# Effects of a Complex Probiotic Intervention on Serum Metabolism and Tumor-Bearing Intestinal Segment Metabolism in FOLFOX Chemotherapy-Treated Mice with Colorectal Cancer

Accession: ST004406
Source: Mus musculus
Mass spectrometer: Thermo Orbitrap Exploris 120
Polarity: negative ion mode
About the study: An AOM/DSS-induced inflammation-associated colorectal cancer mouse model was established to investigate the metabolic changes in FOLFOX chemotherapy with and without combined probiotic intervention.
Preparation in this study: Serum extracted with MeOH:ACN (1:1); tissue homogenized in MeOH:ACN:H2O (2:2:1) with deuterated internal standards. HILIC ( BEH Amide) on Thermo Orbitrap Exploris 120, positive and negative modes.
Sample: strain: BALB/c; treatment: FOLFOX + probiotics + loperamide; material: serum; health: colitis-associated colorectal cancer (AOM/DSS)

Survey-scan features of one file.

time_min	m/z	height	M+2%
0.70	215.013	1.0e6	-
0.70	172.957	9.5e5	-
0.70	553.299	9.0e5	-
0.70	297.065	2.9e5	-
0.70	88.004	2.3e5	-
0.70	187.041	2.3e5	-
0.70	314.983	1.8e5	-
0.70	147.946	1.8e5	-
0.71	91.055	1.0e6	-
0.71	290.062	6.5e5	-
0.71	751.440	5.7e5	-
0.71	232.924	5.4e5	-
0.71	151.061	4.2e5	-
0.71	250.967	3.3e5	-
0.71	453.174	2.7e5	-
0.71	832.564	2.7e5	-
0.71	753.454	2.6e5	-
0.71	191.001	2.5e5	-
0.71	309.118	2.4e5	-
0.71	273.206	1.7e5	-
0.71	137.024	1.7e5	-
0.73	313.092	8.0e5	-
0.73	135.045	6.5e5	-
0.73	321.137	5.4e5	-
0.73	97.004	3.7e5	-
0.73	778.533	3.6e5	-
0.73	267.071	2.3e5	-
0.73	831.500	1.7e5	-
0.74	180.033	1.6e6	-
0.74	140.010	1.4e6	-
0.74	315.082	4.9e5	-
0.74	183.015	3.7e5	-
0.74	172.036	3.5e5	-
0.74	389.180	2.6e5	-
0.74	161.081	2.4e5	-
0.74	215.041	1.9e5	-
0.74	217.047	1.8e5	-
0.74	843.548	1.8e5	-
0.74	447.204	1.3e5	-
0.75	834.581	3.5e5	-
0.75	792.529	2.7e5	-
0.75	355.284	2.5e5	-
0.75	926.565	2.2e5	-
0.75	823.573	2.1e5	-
0.75	902.544	1.7e5	-
0.75	151.947	1.6e5	-
0.76	508.274	5.7e5	-
0.76	896.598	4.4e5	-
0.76	537.287	4.0e5	-
0.76	127.001	3.8e5	-
0.76	173.118	2.9e5	-
0.76	133.050	2.8e5	-
0.76	86.999	2.3e5	-
0.76	281.138	2.1e5	-
0.76	93.841	1.6e5	-
0.76	886.613	1.4e5	-
0.76	253.030	1.4e5	-
0.76	582.375	8.8e4	-
0.77	211.133	1.2e6	-
0.77	868.562	5.1e5	-
0.77	871.581	3.5e5	-
0.77	327.252	3.0e5	-
0.77	858.580	1.8e5	-
0.77	235.045	1.7e5	-
0.77	395.169	1.5e5	-
0.77	881.516	1.5e5	-
0.77	446.202	1.4e5	-
0.77	920.597	1.3e5	-
0.77	96.956	9.3e4	-
0.78	87.005	8.6e5	-
0.78	218.045	8.4e5	-
0.78	240.035	8.1e5	-
0.78	483.271	6.3e5	-
0.78	283.067	5.2e5	-
0.78	431.209	1.4e5	-
0.78	323.018	1.4e5	-
0.79	315.216	7.6e5	-
0.79	184.985	4.6e5	-
0.79	416.227	2.3e5	-
0.79	339.199	1.9e5	-
0.79	87.001	1.8e5	-
0.79	956.574	1.8e5	-
0.79	777.455	1.7e5	-
0.79	383.290	1.5e5	-
0.79	998.570	1.5e5	-
0.80	870.578	5.9e5	-
0.80	869.564	2.9e5	-
0.80	954.558	2.7e5	-
0.80	892.563	2.6e5	-
0.80	982.596	2.3e5	-
0.80	445.295	2.0e5	-
0.80	137.035	1.9e5	-
0.80	207.059	1.6e5	-
0.80	898.615	1.6e5	-
0.80	165.019	1.5e5	-
0.80	894.578	1.5e5	-
0.80	471.222	1.3e5	-
0.80	386.080	1.3e5	-
0.80	397.013	1.3e5	-
0.80	251.139	1.3e5	-
